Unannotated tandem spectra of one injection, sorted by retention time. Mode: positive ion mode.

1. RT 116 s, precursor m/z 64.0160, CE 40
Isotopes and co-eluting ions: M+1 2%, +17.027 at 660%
HIGH, > 30 %:
64.018 / 54.246 / 52.640

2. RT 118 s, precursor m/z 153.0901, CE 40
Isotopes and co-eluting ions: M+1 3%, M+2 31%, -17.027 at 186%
LOW, ≤ 10 %:
91.049 / 53.960
HIGH, > 30 %:
59.061

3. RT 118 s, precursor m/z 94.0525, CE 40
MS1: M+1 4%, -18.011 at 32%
HIGH, > 30 %:
94.052 / 89.488 / 73.464 / 67.284 / 62.595 / 58.742 / 55.134 / 54.517 / 51.760 / 51.757

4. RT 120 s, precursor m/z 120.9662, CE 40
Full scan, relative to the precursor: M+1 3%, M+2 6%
HIGH, > 30 %:
111.928 / 103.443 / 102.652 / 94.918 / 60.679 / 51.973 / 51.395

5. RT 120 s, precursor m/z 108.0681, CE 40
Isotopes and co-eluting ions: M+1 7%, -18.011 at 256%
HIGH, > 30 %:
105.585 / 50.532

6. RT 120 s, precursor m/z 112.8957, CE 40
MID, 10–30 %:
70.065
HIGH, > 30 %:
112.896

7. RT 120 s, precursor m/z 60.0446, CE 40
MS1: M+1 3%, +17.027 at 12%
LOW, ≤ 10 %:
55.371 / 53.645
HIGH, > 30 %:
60.045

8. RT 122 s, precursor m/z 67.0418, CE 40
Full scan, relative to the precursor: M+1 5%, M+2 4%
HIGH, > 30 %:
59.130

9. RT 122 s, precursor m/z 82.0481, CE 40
HIGH, > 30 %:
82.048 / 79.413 / 61.466 / 58.833 / 56.714 / 55.037 / 54.034

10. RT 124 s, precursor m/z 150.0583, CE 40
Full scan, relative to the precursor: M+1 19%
HIGH, > 30 %:
133.031 / 96.874 / 56.050

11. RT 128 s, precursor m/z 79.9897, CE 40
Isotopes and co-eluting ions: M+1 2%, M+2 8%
HIGH, > 30 %:
77.300 / 76.596 / 52.426

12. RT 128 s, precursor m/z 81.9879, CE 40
HIGH, > 30 %:
67.988 / 62.848 / 55.037

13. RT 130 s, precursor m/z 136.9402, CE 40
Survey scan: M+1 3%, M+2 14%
HIGH, > 30 %:
103.960 / 103.621 / 94.375 / 70.292 / 65.275 / 62.750 / 52.479 / 51.695 / 50.517

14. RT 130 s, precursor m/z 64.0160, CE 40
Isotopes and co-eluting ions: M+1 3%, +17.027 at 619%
HIGH, > 30 %:
64.018 / 62.454 / 62.177 / 61.084 / 60.713 / 59.804 / 58.896 / 56.334 / 56.286 / 55.810 / 54.357 / 53.814 / 53.330 / 50.383

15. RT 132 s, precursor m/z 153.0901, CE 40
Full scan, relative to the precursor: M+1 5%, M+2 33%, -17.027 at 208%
LOW, ≤ 10 %:
130.559 / 97.689 / 76.173 / 61.731
HIGH, > 30 %:
59.061

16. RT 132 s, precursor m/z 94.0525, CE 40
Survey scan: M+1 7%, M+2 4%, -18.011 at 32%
HIGH, > 30 %:
80.639 / 75.323 / 71.804 / 58.419 / 57.171 / 50.954

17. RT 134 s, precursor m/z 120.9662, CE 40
HIGH, > 30 %:
98.345 / 93.307 / 60.436 / 57.705 / 54.836 / 50.089

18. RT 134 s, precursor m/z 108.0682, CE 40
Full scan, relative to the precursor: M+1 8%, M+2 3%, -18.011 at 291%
HIGH, > 30 %:
76.022 / 73.954 / 68.937 / 60.940

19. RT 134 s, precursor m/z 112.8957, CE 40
LOW, ≤ 10 %:
113.054
MID, 10–30 %:
113.071
HIGH, > 30 %:
113.107 / 112.896

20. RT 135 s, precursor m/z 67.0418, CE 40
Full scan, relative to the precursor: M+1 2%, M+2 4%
HIGH, > 30 %:
67.042 / 59.989

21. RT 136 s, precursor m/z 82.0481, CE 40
HIGH, > 30 %:
82.048 / 71.032 / 55.037 / 54.034 / 52.003

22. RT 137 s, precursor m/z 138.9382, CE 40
HIGH, > 30 %:
136.965 / 134.172 / 131.957

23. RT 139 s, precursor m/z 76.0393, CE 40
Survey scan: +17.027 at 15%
HIGH, > 30 %:
70.518 / 58.065

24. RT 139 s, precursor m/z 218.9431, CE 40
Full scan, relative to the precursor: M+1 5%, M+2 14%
MID, 10–30 %:
115.216 / 108.586 / 90.200 / 78.805 / 75.035 / 61.506 / 61.108 / 58.908 / 57.753
HIGH, > 30 %:
136.940 / 96.680

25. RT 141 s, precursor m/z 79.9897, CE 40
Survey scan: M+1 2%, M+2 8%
HIGH, > 30 %:
73.034 / 71.368 / 57.639

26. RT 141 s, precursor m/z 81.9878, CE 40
HIGH, > 30 %:
74.100 / 65.015 / 55.037 / 54.034

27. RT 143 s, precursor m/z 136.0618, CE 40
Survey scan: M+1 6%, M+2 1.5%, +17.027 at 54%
LOW, ≤ 10 %:
119.035
HIGH, > 30 %:
136.062

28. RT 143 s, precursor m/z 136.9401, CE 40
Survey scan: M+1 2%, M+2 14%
HIGH, > 30 %:
132.740 / 119.158 / 65.125 / 53.680

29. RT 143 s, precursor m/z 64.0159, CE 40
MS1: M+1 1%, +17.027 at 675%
HIGH, > 30 %:
61.694 / 61.379 / 59.895 / 59.791 / 59.533 / 57.265 / 54.769 / 53.545 / 53.327 / 53.067 / 50.790 / 50.473 / 50.287 / 50.097

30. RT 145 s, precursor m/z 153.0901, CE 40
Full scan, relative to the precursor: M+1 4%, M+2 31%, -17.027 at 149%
LOW, ≤ 10 %:
82.938 / 71.027
HIGH, > 30 %:
59.061

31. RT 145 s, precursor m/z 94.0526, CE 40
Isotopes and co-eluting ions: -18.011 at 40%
HIGH, > 30 %:
64.993 / 53.026

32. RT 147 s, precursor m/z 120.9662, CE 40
HIGH, > 30 %:
105.242 / 103.410 / 81.834 / 73.300 / 51.699 / 51.568

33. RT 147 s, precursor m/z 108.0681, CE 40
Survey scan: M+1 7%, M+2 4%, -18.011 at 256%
HIGH, > 30 %:
93.631 / 92.017 / 90.657 / 89.853 / 74.683 / 73.612 / 72.548 / 70.493 / 67.176

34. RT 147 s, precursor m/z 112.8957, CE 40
LOW, ≤ 10 %:
65.715 / 57.520 / 52.854
HIGH, > 30 %:
112.896

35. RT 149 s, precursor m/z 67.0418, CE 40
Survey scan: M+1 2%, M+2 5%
HIGH, > 30 %:
67.041 / 62.186 / 61.535

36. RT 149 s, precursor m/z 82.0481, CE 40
HIGH, > 30 %:
82.048 / 71.997 / 62.059 / 55.037

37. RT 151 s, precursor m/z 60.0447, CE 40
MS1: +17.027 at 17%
LOW, ≤ 10 %:
58.207 / 54.907
HIGH, > 30 %:
60.045

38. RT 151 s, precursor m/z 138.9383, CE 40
HIGH, > 30 %:
113.099 / 112.121 / 56.050 / 54.982

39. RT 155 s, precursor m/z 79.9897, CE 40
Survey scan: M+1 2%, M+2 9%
HIGH, > 30 %:
58.314 / 50.560

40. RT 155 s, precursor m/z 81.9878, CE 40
MID, 10–30 %:
72.473 / 52.132 / 52.100
HIGH, > 30 %:
70.721 / 58.522 / 55.037 / 54.034

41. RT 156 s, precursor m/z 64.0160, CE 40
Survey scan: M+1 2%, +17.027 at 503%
HIGH, > 30 %:
64.018 / 61.977 / 61.116 / 60.040 / 57.615 / 57.436 / 55.487 / 55.219 / 54.895 / 54.416 / 53.533 / 53.062 / 51.266 / 50.785

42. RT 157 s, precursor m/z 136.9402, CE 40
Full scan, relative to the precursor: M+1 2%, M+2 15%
HIGH, > 30 %:
62.991 / 61.161 / 55.496

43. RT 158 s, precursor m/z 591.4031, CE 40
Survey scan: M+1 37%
HIGH, > 30 %:
59.061

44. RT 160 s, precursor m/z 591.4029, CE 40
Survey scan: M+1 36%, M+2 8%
LOW, ≤ 10 %:
60.064 / 60.058
HIGH, > 30 %:
59.061

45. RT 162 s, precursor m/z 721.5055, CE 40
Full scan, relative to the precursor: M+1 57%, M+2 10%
HIGH, > 30 %:
59.061

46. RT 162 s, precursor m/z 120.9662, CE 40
HIGH, > 30 %:
116.557 / 91.492 / 84.752 / 59.600 / 59.586 / 58.205

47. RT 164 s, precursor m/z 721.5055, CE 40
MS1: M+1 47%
LOW, ≤ 10 %:
60.064 / 60.058
HIGH, > 30 %:
59.061

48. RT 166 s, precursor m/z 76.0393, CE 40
HIGH, > 30 %:
59.309 / 58.065 / 57.455 / 55.074

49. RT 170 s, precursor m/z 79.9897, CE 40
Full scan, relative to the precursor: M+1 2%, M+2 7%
HIGH, > 30 %:
73.696 / 53.814

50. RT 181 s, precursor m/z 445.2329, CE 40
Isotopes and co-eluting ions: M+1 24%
HIGH, > 30 %:
59.061

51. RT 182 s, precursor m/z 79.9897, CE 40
HIGH, > 30 %:
64.246 / 60.436 / 55.867 / 54.029

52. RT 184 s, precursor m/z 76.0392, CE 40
HIGH, > 30 %:
58.245 / 58.065

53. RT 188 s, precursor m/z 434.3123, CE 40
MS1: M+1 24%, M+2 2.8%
HIGH, > 30 %:
59.061

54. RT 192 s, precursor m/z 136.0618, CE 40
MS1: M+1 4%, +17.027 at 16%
LOW, ≤ 10 %:
119.035
HIGH, > 30 %:
136.062

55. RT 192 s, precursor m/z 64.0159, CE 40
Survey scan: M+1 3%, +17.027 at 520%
HIGH, > 30 %:
55.538

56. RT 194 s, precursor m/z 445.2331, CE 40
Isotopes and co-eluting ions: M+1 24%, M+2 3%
HIGH, > 30 %:
59.061

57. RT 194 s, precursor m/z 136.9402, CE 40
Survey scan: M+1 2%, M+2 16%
HIGH, > 30 %:
92.797 / 62.449 / 62.006 / 55.939

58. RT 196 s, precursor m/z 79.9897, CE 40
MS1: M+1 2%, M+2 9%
HIGH, > 30 %:
77.185 / 71.693 / 70.769 / 70.314 / 65.812 / 60.905 / 57.180 / 57.177 / 55.831

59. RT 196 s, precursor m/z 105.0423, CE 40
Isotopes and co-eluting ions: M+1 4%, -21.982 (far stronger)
HIGH, > 30 %:
65.295 / 64.016 / 59.581 / 58.094 / 53.940

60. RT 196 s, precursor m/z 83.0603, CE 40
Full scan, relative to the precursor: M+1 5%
HIGH, > 30 %:
58.840 / 56.050 / 54.505

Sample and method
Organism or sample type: Homo sapiens
Mass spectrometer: Thermo Q Exactive Plus Orbitrap
Material: peripheral blood myeloid cells
Clinical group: glioblastoma
Sample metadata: treatment: PBMC; chromatography: HILIC; Water''s Xbridge amide (100 x 3mm, 3.5 um)
Project: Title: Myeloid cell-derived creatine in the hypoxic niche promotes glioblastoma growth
